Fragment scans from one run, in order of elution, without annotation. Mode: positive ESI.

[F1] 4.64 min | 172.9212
Peak,Peak m/z,Abund
1,151.939,32
2,154.974,132
3,156.974,34
4,157.104,48
5,158.005,999
6,158.090,48
7,158.098,32
8,158.877,48
9,158.999,39
10,159.104,69

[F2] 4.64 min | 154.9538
Peak,Peak m/z,Abund
1,153.965,91
2,153.997,197
3,154.008,58
4,154.057,115
5,154.065,55
6,154.077,144
7,154.096,125
8,154.123,70
9,154.155,70
10,154.163,131
11,154.967,118
12,154.989,999
13,155.013,53
14,155.019,84
15,155.049,73
16,155.083,237
17,155.104,58
18,155.110,125

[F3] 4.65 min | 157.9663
Peak,Peak m/z,Abund
1,154.935,999

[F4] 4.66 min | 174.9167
Peak,Peak m/z,Abund
1,154.018,38
2,155.082,35
3,155.979,55
4,156.914,31
5,157.102,60
6,157.202,44
7,158.003,999
8,158.962,58
9,159.097,87
10,160.011,102
11,160.112,52
12,160.964,29
13,161.092,32

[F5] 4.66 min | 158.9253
Peak,Peak m/z,Abund
1,154.981,999
2,155.160,999

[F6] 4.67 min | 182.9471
Peak,Peak m/z,Abund
1,154.097,622
2,155.088,753
3,161.020,999
4,167.014,737
5,178.991,672

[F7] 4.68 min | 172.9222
Peak,Peak m/z,Abund
1,151.045,49
2,153.978,49
3,154.964,54
4,157.999,999
5,158.009,470
6,159.113,108

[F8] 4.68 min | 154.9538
Peak,Peak m/z,Abund
1,153.959,117
2,153.996,440
3,154.050,37
4,154.129,49
5,154.955,41
6,154.987,999
7,155.086,111
8,155.104,39
9,155.115,37
10,155.127,86
11,155.150,39
12,155.158,242

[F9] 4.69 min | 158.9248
Peak,Peak m/z,Abund
1,158.002,469
2,158.037,21
3,158.070,23
4,158.097,999
5,158.153,101
6,158.960,47
7,159.012,15
8,159.039,12
9,159.081,37
10,159.089,26
11,159.102,98
12,159.116,70

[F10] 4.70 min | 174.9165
Peak,Peak m/z,Abund
1,150.052,34
2,150.059,29
3,152.001,27
4,157.088,25
5,158.001,999
6,159.011,46
7,159.109,82
8,159.122,29
9,160.090,28

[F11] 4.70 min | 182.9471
Peak,Peak m/z,Abund
1,164.118,587
2,164.162,476
3,165.053,999
4,165.926,745
5,169.003,619
6,169.120,571

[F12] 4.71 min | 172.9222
Peak,Peak m/z,Abund
1,152.060,37
2,153.057,28
3,154.074,44
4,154.990,63
5,158.003,999
6,158.963,40
7,161.006,31
8,169.079,51

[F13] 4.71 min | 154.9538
Peak,Peak m/z,Abund
1,153.060,999

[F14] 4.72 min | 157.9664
Peak,Peak m/z,Abund
1,150.905,999

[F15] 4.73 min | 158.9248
Peak,Peak m/z,Abund
1,157.997,150
2,158.004,540
3,158.067,26
4,158.096,999
5,158.152,60
6,158.196,15
7,158.958,101
8,158.978,12
9,159.080,44
10,159.096,160
11,159.110,86
12,159.121,38
13,159.151,13

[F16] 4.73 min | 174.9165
Peak,Peak m/z,Abund
1,155.091,34
2,158.003,999
3,158.082,54
4,158.967,150
5,159.080,34
6,161.061,32
7,172.183,36

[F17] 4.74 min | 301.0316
Peak,Peak m/z,Abund
1,170.085,347
2,172.866,384
3,187.029,309
4,187.879,337
5,201.008,309
6,201.892,375
7,208.986,384
8,217.857,860
9,217.868,999
10,217.885,272
11,218.952,309
12,219.945,309
13,220.841,281
14,220.864,440
15,220.965,281
16,222.863,290
17,236.126,281
18,241.098,403
19,241.110,684
20,242.107,356
21,250.151,281
22,253.803,337
23,258.885,749
24,259.105,356
25,262.860,595
26,263.854,309
27,265.133,365
28,268.992,309
29,269.134,347
30,283.216,262
31,286.246,356

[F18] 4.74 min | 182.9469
Peak,Peak m/z,Abund
1,155.088,574
2,165.131,553
3,166.068,553
4,166.127,595
5,167.010,872
6,178.128,999

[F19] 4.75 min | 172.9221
Peak,Peak m/z,Abund
1,152.044,37
2,153.044,34
3,154.989,48
4,155.071,35
5,155.086,82
6,155.974,61
7,156.027,48
8,156.960,43
9,157.998,389
10,158.005,999
11,158.958,124
12,159.069,45
13,167.153,32

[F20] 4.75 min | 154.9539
Peak,Peak m/z,Abund
1,153.969,27
2,153.997,64
3,154.068,31
4,154.079,49
5,154.119,33
6,154.968,169
7,154.989,999
8,155.047,27
9,155.067,38
10,155.091,28
11,155.100,31
12,155.123,67
13,155.154,31

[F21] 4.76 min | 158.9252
Peak,Peak m/z,Abund
1,153.992,999

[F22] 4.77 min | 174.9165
Peak,Peak m/z,Abund
1,154.114,32
2,154.970,40
3,155.983,32
4,156.961,55
5,158.002,999
6,158.009,345
7,158.097,32
8,158.995,40
9,159.105,81
10,161.060,35
11,169.996,66

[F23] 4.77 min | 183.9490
Peak,Peak m/z,Abund
1,167.014,850
2,167.146,659
3,175.169,999

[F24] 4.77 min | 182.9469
Peak,Peak m/z,Abund
1,151.074,356
2,153.961,292
3,155.089,536
4,155.106,698
5,155.195,301
6,165.057,383
7,166.119,246
8,166.989,347
9,167.009,867
10,167.117,301
11,167.141,999

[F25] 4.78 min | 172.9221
Peak,Peak m/z,Abund
1,149.965,30
2,153.092,95
3,157.974,30
4,158.002,999
5,158.015,279
6,158.091,29
7,158.112,32
8,158.964,36
9,159.010,29
10,159.109,76

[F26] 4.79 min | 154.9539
Peak,Peak m/z,Abund
1,151.055,999
2,152.064,999

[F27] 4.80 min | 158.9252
Peak,Peak m/z,Abund
1,157.977,17
2,158.003,733
3,158.031,15
4,158.061,30
5,158.073,16
6,158.097,999
7,158.119,16
8,158.157,38
9,158.961,157
10,159.005,114
11,159.056,15
12,159.074,34
13,159.095,272
14,159.116,91
15,159.156,36

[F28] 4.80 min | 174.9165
Peak,Peak m/z,Abund
1,153.996,23
2,154.035,41
3,158.003,999
4,158.096,49
5,158.963,64
6,159.008,23
7,159.100,26
8,160.076,27
9,161.020,34
10,161.098,32
11,164.040,30
12,170.839,58

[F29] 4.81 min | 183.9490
Peak,Peak m/z,Abund
1,151.076,922
2,159.966,999
3,167.011,974
4,176.975,794

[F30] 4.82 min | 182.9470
Peak,Peak m/z,Abund
1,153.092,999
2,155.088,345
3,157.104,363
4,169.118,345
5,176.838,490

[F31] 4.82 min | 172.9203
Peak,Peak m/z,Abund
1,152.066,102
2,153.029,36
3,154.044,50
4,154.052,33
5,154.970,56
6,158.002,999
7,158.080,40
8,158.104,53
9,159.078,106
10,162.107,35

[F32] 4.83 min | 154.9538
Peak,Peak m/z,Abund
1,153.996,165
2,154.020,47
3,154.060,47
4,154.125,131
5,154.164,73
6,154.990,999
7,155.056,97
8,155.080,155
9,155.090,102
10,155.127,55

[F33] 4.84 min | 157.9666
Peak,Peak m/z,Abund
1,156.982,18
2,156.996,16
3,157.051,25
4,157.072,7
5,157.083,21
6,157.095,14
7,157.106,27
8,157.137,7
9,158.001,419
10,158.059,10
11,158.071,8
12,158.096,999
13,158.156,78

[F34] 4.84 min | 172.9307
Peak,Peak m/z,Abund
1,149.994,56
2,154.991,71
3,155.065,43
4,157.099,59
5,158.002,999
6,158.095,50

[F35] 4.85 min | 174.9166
Peak,Peak m/z,Abund
1,154.063,52
2,157.051,41
3,158.003,999
4,158.960,49
5,158.967,67
6,159.084,66
7,160.959,26

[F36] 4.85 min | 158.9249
Peak,Peak m/z,Abund
1,158.003,375
2,158.062,15
3,158.095,999
4,158.153,65
5,158.965,68
6,159.003,30
7,159.100,176
8,159.112,116
9,159.161,9

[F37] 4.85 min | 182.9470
Peak,Peak m/z,Abund
1,164.099,412
2,165.060,999
3,165.162,539
4,166.076,555
5,168.020,396

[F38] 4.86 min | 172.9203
Peak,Peak m/z,Abund
1,153.037,43
2,153.997,28
3,155.988,28
4,158.003,999
5,158.055,29
6,158.113,27
7,158.956,31
8,159.060,48

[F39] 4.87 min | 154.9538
Peak,Peak m/z,Abund
1,153.993,153
2,154.000,88
3,154.008,46
4,154.061,90
5,154.077,153
6,154.090,58
7,154.098,68
8,154.160,49
9,154.974,124
10,154.988,525
11,154.994,999
12,155.075,102
13,155.087,51
14,155.110,44
15,155.124,97
16,155.153,53

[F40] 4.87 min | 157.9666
Peak,Peak m/z,Abund
1,155.980,999

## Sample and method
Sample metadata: method: UPLC-QTOF DDA MS/MS, 1 uL injection; run type: blank
Data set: Zostera 171106 CDWpeak 150-1200mz
Keywords: seagrass
